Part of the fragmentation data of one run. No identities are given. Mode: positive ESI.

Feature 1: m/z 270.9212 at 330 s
57.019   36.71%, 71.015   28.47%, 88.053   79.83%, 104.981   96.58%
123.160   41.30%, 130.140   35.90%, 135.055   37.96%, 142.142   100.00%
221.054   34.57%, 228.942   42.79%

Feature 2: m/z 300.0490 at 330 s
81.045   29.88%, 86.089   100.00%, 102.077   54.88%, 123.125   88.67%
143.013   56.98%, 159.089   21.31%, 193.119   25.83%, 202.051   49.32%
216.150   64.40%, 250.166   22.49%

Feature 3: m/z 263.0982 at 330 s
56.986   100.00%, 81.001   78.03%, 109.117   80.70%, 121.048   77.12%
194.982   59.23%, 202.894   93.75%, 204.019   63.58%, 217.183   82.30%
221.031   58.43%, 245.153   86.12%

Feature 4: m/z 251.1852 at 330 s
56.959   50.15%, 58.989   84.38%, 59.916   23.71%, 101.069   25.12%
120.107   26.03%, 148.975   27.61%, 179.895   24.76%, 196.176   52.15%
228.872   60.35%, 235.222   100.00%

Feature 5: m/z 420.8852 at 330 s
90.879   58.91%, 123.096   45.86%, 158.867   43.27%, 201.943   40.61%
217.018   100.00%, 226.819   45.91%, 284.699   28.99%, 298.105   46.42%
320.968   37.49%, 321.339   30.90%

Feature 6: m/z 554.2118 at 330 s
166.970   40.26%, 223.014   36.87%, 225.109   55.91%, 226.950   65.19%
239.045   95.75%, 241.025   100.00%, 298.923   38.09%, 301.023   40.09%
370.991   51.03%, 373.023   41.60%

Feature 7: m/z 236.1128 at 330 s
56.930   44.87%, 58.970   72.51%, 90.960   100.00%, 93.068   47.80%
95.127   78.12%, 105.037   37.87%, 109.082   38.77%, 119.063   38.55%
121.132   62.70%, 161.049   58.69%

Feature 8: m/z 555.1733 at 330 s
203.144   56.42%, 241.111   73.22%, 299.102   66.30%, 351.028   68.28%
356.050   93.69%, 356.849   100.00%, 367.684   71.46%, 432.943   56.81%
447.129   65.31%, 537.099   65.70%

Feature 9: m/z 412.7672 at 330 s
57.904   15.86%, 80.993   22.89%, 123.070   16.15%, 201.991   100.00%
212.001   23.41%, 256.760   14.81%, 304.932   17.41%, 334.861   13.90%
341.308   14.06%, 344.701   12.93%

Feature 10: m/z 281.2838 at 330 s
71.029   16.49%, 73.006   34.81%, 90.952   35.95%, 95.046   16.29%
97.108   16.67%, 109.108   28.99%, 149.056   21.06%, 151.130   18.22%
265.003   28.05%, 266.948   100.00%

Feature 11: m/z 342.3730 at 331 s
54.974   39.58%, 56.929   66.89%, 73.014   73.88%, 80.982   37.65%
85.094   76.90%, 91.020   32.93%, 98.957   100.00%, 100.027   52.49%
300.056   40.80%, 325.873   24.12%

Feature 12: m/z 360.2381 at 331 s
91.052   16.63%, 98.987   100.00%, 100.061   29.32%, 101.123   28.15%
104.967   31.84%, 115.034   22.14%, 158.953   35.91%, 162.981   80.57%
163.841   16.21%, 215.953   22.64%

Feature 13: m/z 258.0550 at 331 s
57.015   14.83%, 57.974   64.94%, 81.088   23.77%, 102.038   11.86%
123.066   18.49%, 158.053   18.03%, 202.057   21.97%, 212.021   25.20%
230.027   100.00%, 248.013   10.52%

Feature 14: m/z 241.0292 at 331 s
54.959   53.50%, 57.035   100.00%, 69.014   69.96%, 81.018   41.77%
83.039   43.93%, 90.940   44.12%, 95.043   43.57%, 105.031   53.02%
109.108   42.95%, 223.013   49.86%

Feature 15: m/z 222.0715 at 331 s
73.001   14.58%, 75.013   7.92%, 90.982   17.03%, 93.108   9.06%
148.961   100.00%, 177.075   7.43%, 178.921   5.22%, 205.088   16.58%
209.031   5.46%

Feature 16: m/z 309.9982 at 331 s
56.939   21.37%, 58.984   53.61%, 60.015   14.50%, 81.054   35.30%
101.055   100.00%, 102.131   26.61%, 144.973   14.82%, 164.040   45.41%
202.119   25.49%, 264.981   15.25%

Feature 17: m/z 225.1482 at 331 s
54.938   100.00%, 56.955   6.15%, 68.950   5.88%, 79.053   10.82%
81.003   30.86%, 95.114   4.16%, 105.052   62.78%, 147.069   8.56%
197.025   13.50%

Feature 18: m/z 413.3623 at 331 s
57.004   30.89%, 70.934   24.24%, 85.047   30.32%, 102.060   28.53%
111.064   24.57%, 122.983   38.44%, 128.981   45.69%, 202.000   24.20%
301.202   100.00%, 313.181   46.21%

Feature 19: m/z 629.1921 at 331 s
102.056   100.00%, 184.162   55.53%, 226.935   21.30%, 241.158   23.99%
246.103   51.04%, 298.141   19.01%, 300.983   13.39%, 328.142   72.91%
385.233   49.42%, 446.506   13.73%

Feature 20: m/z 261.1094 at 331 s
80.916   71.51%, 134.884   40.27%, 136.957   40.34%, 149.041   76.74%
177.106   38.47%, 187.062   43.54%, 214.933   54.07%, 218.928   61.36%
237.804   63.97%, 243.178   100.00%

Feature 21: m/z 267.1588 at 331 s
56.983   35.77%, 68.933   25.85%, 85.037   100.00%, 98.949   49.26%
109.020   32.61%, 123.086   25.02%, 149.037   17.48%, 225.961   58.64%
244.031   62.43%, 249.014   44.45%

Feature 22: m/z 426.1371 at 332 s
57.027   10.60%, 71.069   14.75%, 121.095   11.38%, 139.116   27.49%
185.086   25.73%, 203.082   100.00%, 228.915   4.92%, 229.952   4.91%
272.051   4.65%

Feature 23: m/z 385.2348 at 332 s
73.001   15.50%, 91.066   13.81%, 123.139   14.31%, 148.985   18.09%
167.010   17.99%, 221.054   29.79%, 225.014   100.00%, 239.104   41.55%
298.974   21.68%, 335.233   22.33%

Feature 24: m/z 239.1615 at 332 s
73.043   24.96%, 86.043   17.37%, 91.017   43.95%, 92.119   26.12%
98.899   24.07%, 116.854   24.00%, 155.892   26.64%, 157.970   52.39%
214.059   23.75%, 221.999   100.00%

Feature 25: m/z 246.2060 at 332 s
54.891   7.46%, 72.930   6.93%, 99.973   32.30%, 135.084   8.56%
144.932   7.20%, 167.945   6.41%, 175.075   7.73%, 218.935   9.66%
224.060   100.00%, 229.144   13.49%

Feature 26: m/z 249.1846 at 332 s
58.025   56.98%, 81.116   72.41%, 84.116   69.24%, 99.014   74.46%
102.030   57.32%, 145.062   100.00%, 159.018   47.39%, 202.067   78.96%
226.961   71.14%, 232.153   52.54%

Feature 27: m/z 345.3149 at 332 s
81.082   4.18%, 102.072   20.91%, 123.076   4.88%, 204.004   28.98%
222.037   100.00%

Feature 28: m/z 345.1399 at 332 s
102.088   7.38%, 204.079   33.79%, 222.101   100.00%

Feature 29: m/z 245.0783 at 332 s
54.937   5.93%, 84.898   4.74%, 99.019   6.42%, 125.982   4.15%
145.020   7.43%, 202.101   6.14%, 203.979   100.00%, 222.051   64.99%
227.107   4.52%, 245.079   25.39%

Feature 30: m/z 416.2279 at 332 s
72.967   7.29%, 90.993   12.06%, 119.039   25.27%, 120.122   8.33%
123.052   40.70%, 128.997   6.69%, 175.968   6.12%, 202.049   35.21%
216.107   100.00%, 346.006   13.04%

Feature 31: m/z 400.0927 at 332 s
56.925   33.45%, 102.093   22.31%, 111.071   18.01%, 128.942   19.79%
199.068   34.69%, 200.125   20.23%, 214.977   49.29%, 221.120   22.50%
258.970   100.00%, 284.826   19.30%

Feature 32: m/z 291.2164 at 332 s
56.973   100.00%, 59.008   42.05%, 84.058   38.29%, 109.090   37.32%
123.011   36.40%, 161.187   38.90%, 174.975   49.08%, 230.945   36.79%
245.103   42.44%, 273.229   48.14%

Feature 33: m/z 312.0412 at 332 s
72.949   23.74%, 91.037   33.96%, 176.108   10.54%, 221.033   26.27%
222.129   70.41%, 225.029   28.61%, 226.015   43.92%, 226.747   8.92%
239.046   43.21%, 240.026   100.00%

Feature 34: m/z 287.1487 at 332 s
54.902   25.71%, 69.004   59.03%, 81.013   43.63%, 82.919   35.21%
98.962   100.00%, 125.036   25.20%, 143.183   23.60%, 167.001   43.21%
212.973   28.44%, 269.027   31.64%

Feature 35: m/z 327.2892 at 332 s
95.019   9.15%, 98.999   100.00%, 153.036   24.69%, 164.052   34.19%
171.113   7.74%, 174.944   9.50%, 215.154   8.43%, 228.174   11.05%
232.987   42.11%, 250.980   24.13%

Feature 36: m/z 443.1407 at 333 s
71.086   10.21%, 139.090   11.65%, 185.075   16.69%, 203.095   100.00%
239.059   6.44%, 240.069   6.56%

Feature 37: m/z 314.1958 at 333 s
54.930   34.86%, 81.050   21.23%, 91.016   100.00%, 92.037   57.37%
99.028   5.73%, 148.987   41.09%, 149.998   31.52%, 225.117   52.49%

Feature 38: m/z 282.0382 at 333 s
73.003   57.97%, 90.977   62.72%, 115.000   42.78%, 124.047   34.52%
142.090   70.51%, 150.098   100.00%, 219.004   36.44%, 240.022   59.09%
263.892   34.23%, 268.094   85.27%

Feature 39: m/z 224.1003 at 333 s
54.949   30.93%, 83.008   22.78%, 92.046   12.93%, 100.038   100.00%
141.959   25.41%, 148.974   28.29%, 149.967   35.31%, 164.045   14.74%
168.027   31.84%, 203.953   22.35%

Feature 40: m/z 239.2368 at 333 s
44.912   51.21%, 57.021   39.46%, 73.047   53.99%, 89.084   46.23%
91.068   87.62%, 95.104   17.75%, 105.058   41.43%, 123.114   28.19%
162.963   14.93%, 221.113   100.00%

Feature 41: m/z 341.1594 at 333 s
73.008   7.22%, 90.965   12.44%, 102.076   7.01%, 104.932   8.85%
143.144   15.99%, 144.921   7.53%, 162.990   11.85%, 202.107   51.81%
216.081   7.09%, 220.022   100.00%

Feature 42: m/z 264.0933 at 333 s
56.898   4.95%, 80.987   10.26%, 84.108   7.75%, 102.132   12.27%
123.160   16.13%, 144.137   14.15%, 202.049   7.21%, 203.993   65.43%
221.992   100.00%, 246.077   10.80%

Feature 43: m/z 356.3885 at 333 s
56.929   41.53%, 72.964   100.00%, 91.049   80.18%, 102.009   28.39%
164.919   28.47%, 249.163   54.44%, 284.867   45.56%, 285.309   48.54%
285.742   50.24%, 286.115   87.35%

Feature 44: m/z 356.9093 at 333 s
73.013   28.03%, 90.953   94.14%, 123.151   18.12%, 143.033   41.19%
159.061   16.60%, 202.123   17.47%, 216.032   42.16%, 220.883   100.00%
286.945   37.70%, 288.838   24.95%

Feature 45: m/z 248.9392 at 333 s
57.078   29.56%, 58.922   19.76%, 85.961   24.69%, 118.140   60.39%
160.058   24.62%, 161.198   79.08%, 193.114   100.00%, 221.083   23.90%
225.817   19.06%, 231.023   20.36%

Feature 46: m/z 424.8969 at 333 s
90.957   65.58%, 99.046   8.79%, 123.023   7.40%, 220.950   100.00%
288.719   31.67%, 289.103   31.37%, 302.052   12.74%, 357.221   9.99%
376.238   9.52%, 384.878   32.91%

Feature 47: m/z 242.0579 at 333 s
86.087   61.43%, 114.052   31.35%, 125.951   61.28%, 157.933   100.00%
159.868   45.19%, 163.983   21.89%, 175.971   32.84%, 213.993   20.50%
216.033   93.12%, 234.009   16.89%

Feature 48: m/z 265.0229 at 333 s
81.006   52.29%, 84.096   33.49%, 85.076   25.63%, 98.978   54.35%
102.110   100.00%, 123.118   48.13%, 145.026   66.35%, 159.064   36.80%
202.134   37.76%, 205.107   36.69%

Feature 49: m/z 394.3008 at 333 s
84.956   44.37%, 102.077   100.00%, 149.911   45.32%, 150.866   46.51%
158.977   59.93%, 193.205   65.68%, 202.106   90.89%, 216.066   59.88%
250.061   55.40%, 253.302   52.19%

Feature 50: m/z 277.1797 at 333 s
58.050   100.00%, 81.005   36.40%, 95.103   27.03%, 123.144   42.50%
142.039   47.24%, 145.127   34.08%, 171.165   52.29%, 215.961   54.74%
235.974   68.55%, 236.290   43.31%

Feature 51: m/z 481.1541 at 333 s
80.904   63.64%, 158.911   88.29%, 218.975   100.00%, 301.278   74.30%
302.156   64.12%, 302.768   66.97%, 344.750   55.79%, 380.896   73.33%
412.675   55.39%, 436.932   67.50%

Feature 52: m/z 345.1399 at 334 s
102.036   100.00%, 123.132   26.37%, 145.034   18.19%, 184.143   7.49%
189.111   8.53%, 205.122   8.83%, 206.231   15.66%, 222.165   23.67%
223.068   22.57%, 246.161   71.73%

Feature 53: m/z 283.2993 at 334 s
55.018   11.00%, 88.092   35.67%, 142.053   100.00%

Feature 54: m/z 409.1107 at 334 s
90.894   11.80%, 220.887   8.69%, 228.996   100.00%, 270.979   47.29%
273.035   11.45%, 279.982   6.49%, 287.265   9.55%, 288.976   7.85%
341.053   11.78%, 348.951   8.00%

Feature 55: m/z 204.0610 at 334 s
54.960   63.33%, 56.944   11.82%, 85.968   16.00%, 88.085   20.01%
100.081   100.00%, 147.998   19.86%, 149.979   32.25%, 165.971   12.68%
167.990   29.32%, 173.993   26.03%

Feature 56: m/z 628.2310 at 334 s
221.023   43.95%, 222.150   36.50%, 225.046   79.26%, 226.956   95.68%
240.215   38.57%, 241.249   100.00%, 297.024   40.38%, 298.155   37.41%
354.902   44.71%, 371.266   48.09%

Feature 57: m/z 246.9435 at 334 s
54.891   7.32%, 56.926   4.25%, 100.053   33.84%, 148.976   5.12%
175.036   11.22%, 204.031   6.35%, 219.142   13.45%, 224.072   100.00%
229.108   5.72%

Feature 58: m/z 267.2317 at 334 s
57.002   22.17%, 84.948   99.37%, 99.009   36.67%, 103.034   26.32%
109.021   17.53%, 123.090   17.88%, 211.173   16.26%, 225.998   57.62%
243.929   100.00%, 248.914   20.10%

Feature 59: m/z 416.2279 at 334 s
75.073   29.35%, 91.062   30.32%, 92.912   27.88%, 123.164   26.00%
142.039   48.63%, 201.999   42.94%, 216.123   80.81%, 217.084   100.00%
222.047   41.92%, 346.914   94.19%

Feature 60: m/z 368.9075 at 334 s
148.966   96.97%, 150.007   85.21%, 166.891   89.26%, 168.063   57.62%
202.090   19.40%, 282.210   24.90%, 299.236   39.01%, 299.822   55.08%
300.182   100.00%, 328.021   70.46%

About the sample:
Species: Homo sapiens
Mass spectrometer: Orbitrap Eclipse
Study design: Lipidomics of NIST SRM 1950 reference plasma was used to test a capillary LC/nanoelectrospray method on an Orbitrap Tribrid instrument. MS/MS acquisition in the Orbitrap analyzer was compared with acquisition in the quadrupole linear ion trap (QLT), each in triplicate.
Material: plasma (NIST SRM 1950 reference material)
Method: MS/MS in quadrupole linear ion trap
Dataset: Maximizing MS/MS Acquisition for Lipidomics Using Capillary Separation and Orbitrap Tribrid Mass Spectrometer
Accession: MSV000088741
